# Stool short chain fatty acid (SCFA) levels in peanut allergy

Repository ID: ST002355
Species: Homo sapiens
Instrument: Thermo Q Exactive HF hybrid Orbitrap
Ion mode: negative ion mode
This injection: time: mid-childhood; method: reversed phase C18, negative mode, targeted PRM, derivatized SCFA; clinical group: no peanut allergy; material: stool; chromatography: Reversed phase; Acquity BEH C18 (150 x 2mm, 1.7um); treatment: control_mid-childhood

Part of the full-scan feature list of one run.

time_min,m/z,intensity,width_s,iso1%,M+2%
8.65,455.093,6.0e4,3,23,-
8.65,373.155,4.9e4,3,16,-
8.65,346.136,3.2e4,3,-,-
8.66,257.102,5.0e4,16,-,-
8.67,341.142,7.5e4,12,-,-
8.67,329.142,5.1e4,6,-,-
8.74,357.174,1.3e5,8,21,-
8.81,165.978,6.4e4,4,8,11
8.81,263.877,5.5e4,4,13,65
8.82,327.127,9.0e4,6,16,6
8.82,357.137,1.2e5,8,20,-
8.84,343.121,4.8e4,21,-,-
8.87,213.014,8.9e4,25,-,-
8.88,314.151,3.4e4,7,-,-
8.93,464.116,1.2e5,3,17,-
8.93,469.108,3.3e4,3,27,-
8.93,401.121,6.4e5,3,18,2
8.93,437.097,1.2e5,3,17,36
8.96,215.128,2.5e5,4,-,-
8.97,237.110,4.4e4,5,-,-
8.97,334.102,1.1e5,3,17,-
8.97,302.091,8.6e4,3,14,31
8.97,266.114,1.7e6,3,13,1
8.97,329.110,1.6e5,3,14,-
8.99,341.125,5.1e4,3,21,-
9.00,341.142,2.0e5,5,18,5
9.01,311.095,3.9e4,6,-,-
9.05,355.158,4.6e4,11,-,-
9.06,357.174,1.4e5,5,19,7
9.09,401.121,4.7e4,3,19,-
9.11,442.147,7.3e4,3,20,-
9.11,245.160,4.4e5,4,12,-
9.11,325.111,6.7e4,4,21,-
9.11,308.156,4.7e4,3,-,-
9.11,281.137,3.7e4,3,-,-
9.12,244.154,6.2e4,3,-,-
9.12,171.980,8.3e4,3,-,-
9.14,311.132,1.5e5,7,16,5
9.14,324.175,3.4e4,3,-,-
9.15,415.137,5.8e4,3,21,-
9.16,355.121,4.2e4,6,-,-
9.18,299.099,2.0e5,3,10,-
9.18,183.004,1.2e5,3,8,-
9.18,236.103,2.6e6,3,12,1
9.18,272.080,2.2e5,3,13,30
9.20,313.165,1.2e5,5,19,-
9.20,339.109,5.1e4,2,-,-
9.21,344.048,5.6e4,7,-,-
9.21,299.159,3.2e4,15,-,-
9.23,307.050,3.7e4,2,-,-
9.23,415.072,3.3e4,3,-,-
9.23,359.153,1.6e5,5,17,-
9.23,363.096,9.8e4,4,-,-
9.23,347.085,7.6e4,4,-,-
9.23,343.127,5.6e4,4,-,-
9.23,181.975,4.1e4,30,-,-
9.23,337.056,3.7e4,4,-,-
9.24,245.160,8.2e7,4,12,-
9.24,281.137,8.6e6,4,12,33
9.24,308.156,2.2e6,5,12,2
9.24,491.328,1.0e6,3,23,3
9.24,291.166,1.0e6,4,13,-
9.24,246.157,7.9e5,4,11,9
9.24,313.147,6.3e5,5,13,-
9.24,458.070,2.1e5,4,-,-
9.24,490.321,1.9e5,3,-,-
9.24,343.137,1.8e5,4,15,-
9.24,390.082,1.6e5,4,-,-
9.24,342.051,9.9e4,7,-,-
9.24,282.134,8.7e4,3,-,-
9.24,309.153,7.4e4,5,-,-
9.24,312.141,7.1e4,4,-,-
9.24,375.223,5.8e4,3,-,-
9.24,335.192,5.6e4,4,-,-
9.24,349.081,4.0e4,4,-,-
9.24,327.084,3.2e4,4,-,-
9.25,280.130,1.1e6,4,-,-
9.25,282.127,3.5e5,4,-,-
9.25,242.176,1.6e5,4,19,-
9.25,370.025,5.3e4,6,-,-
9.25,381.135,4.4e4,5,-,-
9.25,297.113,4.0e4,3,-,-
9.25,372.022,3.9e4,5,-,-
9.26,244.154,9.9e6,4,-,-
9.26,290.159,1.1e5,4,-,-
9.26,380.054,5.7e4,4,-,-
9.26,243.148,1.3e6,4,-,-
9.26,307.149,2.7e5,5,-,-
9.27,279.124,1.4e5,4,-,-
9.27,242.141,2.1e5,2,-,-
9.27,172.940,5.2e4,75,-,-
9.27,325.086,3.2e4,4,-,-
9.28,306.143,3.7e4,4,-,-
9.29,299.159,3.5e4,1,-,-
9.29,170.943,1.1e5,13,-,-
9.31,236.103,2.9e6,4,12,1
9.31,272.080,2.4e5,4,13,33
9.31,299.099,1.9e5,3,13,-
9.33,315.123,3.9e4,3,24,-
9.34,225.149,1.5e5,7,-,-
